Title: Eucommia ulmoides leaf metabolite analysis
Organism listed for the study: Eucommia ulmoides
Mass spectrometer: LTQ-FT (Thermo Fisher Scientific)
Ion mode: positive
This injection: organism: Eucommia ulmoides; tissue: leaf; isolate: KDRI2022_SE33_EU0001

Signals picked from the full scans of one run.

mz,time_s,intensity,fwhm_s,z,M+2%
447.207,2163,5.5e4,17,1,-
527.247,2163,4.9e4,10,1,-
442.251,2163,4.9e4,7,-,-
447.215,2163,4.8e4,10,-,-
673.380,2163,2.4e4,10,-,-
461.235,2165,4.5e4,9,-,-
863.487,2165,4.2e4,10,-,-
571.297,2165,3.9e4,10,-,-
458.228,2166,7.5e4,10,-,-
551.176,2166,5.2e4,10,-,-
459.223,2166,2.5e4,7,-,-
611.288,2166,1.7e4,28,-,-
456.266,2166,1.3e4,9,-,-
439.241,2169,5.2e4,10,-,-
280.131,2169,3.5e4,10,-,-
670.846,2169,3.0e4,10,-,-
380.032,2172,5.9e4,23,-,-
663.336,2172,5.7e4,11,-,-
378.025,2172,4.1e4,359,1,46
997.257,2172,4.0e4,12,1,-
885.416,2172,3.7e4,10,1,-
885.450,2172,3.5e4,9,-,-
1118.725,2172,2.5e4,23,-,-
882.461,2172,2.4e4,7,2,-
880.461,2172,2.2e4,12,-,-
1014.471,2172,1.8e4,14,-,-
880.493,2172,1.6e4,10,-,-
612.209,2172,1.5e4,36,-,-
947.439,2172,1.3e4,12,-,-
704.423,2174,2.6e4,11,-,-
1033.514,2174,2.0e4,12,-,-
509.191,2174,1.8e4,12,-,-
461.155,2174,1.7e4,12,-,-
695.362,2176,2.2e4,7,1,-
493.317,2176,2.2e4,10,-,-
709.192,2176,1.5e4,36,1,-
527.247,2177,4.8e4,9,-,-
377.042,2177,3.9e4,17,1,66
471.221,2177,3.5e4,23,-,-
466.265,2177,3.1e4,15,-,-
522.291,2177,2.8e4,13,-,-
690.408,2177,2.6e4,9,1,-
503.211,2179,5.1e4,10,-,-
498.255,2179,4.8e4,12,-,-
854.441,2179,2.8e4,8,-,-
481.228,2179,2.0e4,17,-,-
715.352,2179,1.3e4,17,-,-
461.156,2182,5.3e4,10,-,-
465.118,2184,5.9e4,7,1,-
456.244,2184,3.4e4,7,-,-
982.444,2184,3.2e4,15,1,-
461.200,2184,3.0e4,7,-,-
271.188,2184,2.3e4,18,-,-
964.434,2184,2.1e4,20,1,-
693.245,2184,1.6e4,12,-,-
309.998,2187,3.6e4,12,-,-
687.396,2187,1.3e4,19,-,-
709.378,2189,1.8e4,12,-,-
380.032,2192,4.8e4,7,-,-
466.265,2194,2.3e4,5,-,-
379.039,2194,2.0e4,10,-,-
498.255,2196,5.9e4,13,1,-
235.178,2199,6.1e4,33,-,-
481.228,2199,3.7e4,12,-,-
380.032,2201,5.4e4,13,1,-
377.042,2201,4.0e4,25,-,-
469.354,2201,2.4e4,53,-,-
271.188,2201,2.1e4,43,-,-
976.434,2201,2.0e4,15,-,-
994.445,2201,1.9e4,15,-,-
311.995,2201,1.7e4,27,-,-
610.275,2201,1.6e4,15,-,-
729.331,2201,1.5e4,22,-,-
456.280,2202,1.7e4,10,-,-
540.612,2206,1.8e4,32,-,-
870.417,2206,1.5e4,7,-,-
870.435,2207,5.3e4,8,1,-
875.391,2207,5.0e4,8,1,-
407.131,2207,3.1e4,5,-,-
835.397,2207,2.0e4,7,-,-
875.373,2207,1.7e4,8,-,-
870.384,2207,1.5e4,7,-,-
875.338,2207,1.4e4,10,-,-
907.416,2209,1.7e4,10,-,-
902.461,2209,1.4e4,10,-,-
402.176,2211,2.1e4,7,-,-
235.177,2215,6.6e4,28,-,-
610.275,2215,1.5e4,52,-,-
607.216,2217,1.7e4,7,-,-
379.039,2219,3.0e4,68,-,-
765.215,2219,2.1e4,25,-,-
478.265,2219,1.9e4,10,-,-
528.302,2220,7.1e4,8,1,-
483.221,2220,4.7e4,7,-,-
511.275,2220,2.5e4,7,-,-
453.270,2224,2.2e4,18,-,-
815.290,2224,1.7e4,8,-,-
659.401,2229,2.4e4,10,-,-
311.995,2229,1.6e4,20,-,-
461.236,2229,1.4e4,12,-,-
710.397,2231,2.2e4,37,1,-
891.385,2232,5.7e4,8,1,-
309.999,2232,4.5e4,10,-,-
563.232,2232,1.3e4,7,-,-
886.430,2234,4.1e4,8,1,-
715.352,2235,2.2e4,40,1,-
623.304,2237,2.2e4,13,1,-
478.265,2240,5.0e4,8,-,-
483.221,2240,4.3e4,10,-,-
380.032,2242,6.9e4,32,-,-
609.256,2242,5.1e4,426,-,-
769.363,2242,4.5e4,12,1,-
764.408,2242,3.7e4,10,-,-
609.272,2242,3.7e4,401,-,-
611.288,2242,2.1e4,226,-,-
747.381,2242,2.0e4,10,-,-
311.995,2242,2.0e4,49,-,-
540.613,2242,1.9e4,20,-,-
975.479,2242,1.5e4,12,-,-
504.281,2249,1.5e4,20,-,-
506.297,2251,5.1e4,7,-,-
1080.518,2251,1.9e4,22,1,-
721.225,2251,1.5e4,40,-,-
509.237,2251,1.4e4,10,-,-
701.337,2251,1.4e4,23,1,-
308.001,2252,5.7e4,62,-,-
855.364,2252,3.1e4,8,1,-
850.408,2252,2.7e4,10,1,-
694.366,2252,2.6e4,10,-,-
699.321,2252,1.7e4,8,-,-
377.042,2256,5.0e4,73,-,-
459.129,2256,2.3e4,8,-,-
824.429,2256,1.8e4,13,1,-
829.384,2257,2.1e4,12,1,-
936.409,2261,2.1e4,10,-,-
538.265,2261,1.7e4,8,-,-
697.330,2261,1.4e4,15,-,-
697.309,2262,2.7e4,9,1,-
421.128,2262,2.6e4,22,1,-
692.354,2262,2.6e4,9,1,-
1224.559,2262,1.9e4,10,1,-
657.348,2262,1.7e4,9,-,-
698.332,2262,1.4e4,9,-,-
639.311,2264,2.0e4,9,-,-
483.220,2266,2.7e4,8,-,-
729.355,2266,1.7e4,9,-,-
478.265,2266,1.7e4,10,-,-
724.412,2267,5.7e4,9,1,7
729.332,2267,2.8e4,12,1,-
477.285,2267,1.5e4,9,-,-
850.409,2269,4.0e4,12,1,-
855.364,2269,3.0e4,12,1,-
761.394,2269,2.4e4,8,-,-
453.270,2269,2.2e4,12,-,-
833.382,2269,1.9e4,12,1,-
843.456,2269,1.9e4,48,-,-
671.328,2269,1.8e4,14,1,-
706.366,2269,1.7e4,7,-,-
308.002,2271,4.1e4,7,-,-
1096.513,2271,2.5e4,13,1,-
271.188,2271,2.1e4,65,-,-
1078.502,2271,1.9e4,32,1,-
811.921,2272,1.8e4,100,-,-
941.364,2276,2.7e4,15,1,-
936.409,2277,3.5e4,27,1,-
919.382,2277,1.5e4,27,-,-
811.420,2282,5.1e4,259,-,-
380.032,2282,4.9e4,12,1,-
709.240,2284,1.5e4,12,-,-
311.995,2288,1.5e4,8,-,-
838.445,2294,3.6e4,13,1,-
843.400,2294,3.6e4,14,1,-
1078.502,2294,1.5e4,18,-,-
803.408,2294,1.4e4,19,-,-
785.397,2294,1.4e4,13,-,-
713.302,2296,7.7e4,9,1,-
713.323,2296,7.4e4,9,1,-
673.344,2296,6.5e4,9,1,-
708.347,2296,5.4e4,9,1,-
380.032,2296,5.1e4,11,-,-
637.323,2296,3.6e4,9,1,-
493.280,2296,3.4e4,11,-,-
1157.769,2296,2.6e4,8,-,-
356.668,2296,2.6e4,9,-,-
365.154,2296,2.5e4,9,-,-
655.304,2296,2.0e4,9,1,-
311.995,2296,1.5e4,21,-,-
356.659,2298,2.1e4,9,-,-
740.408,2300,6.9e4,11,1,-
797.431,2300,2.7e4,11,1,-
469.354,2300,2.6e4,31,-,-
745.326,2300,2.4e4,11,1,-
792.475,2300,2.3e4,11,1,-
740.371,2300,1.9e4,11,1,-
745.349,2300,1.9e4,13,1,-
583.312,2300,1.6e4,11,-,-
740.394,2300,1.5e4,13,1,-
705.370,2300,1.4e4,16,-,-
641.315,2302,3.8e4,12,1,-
636.360,2302,1.5e4,11,-,-
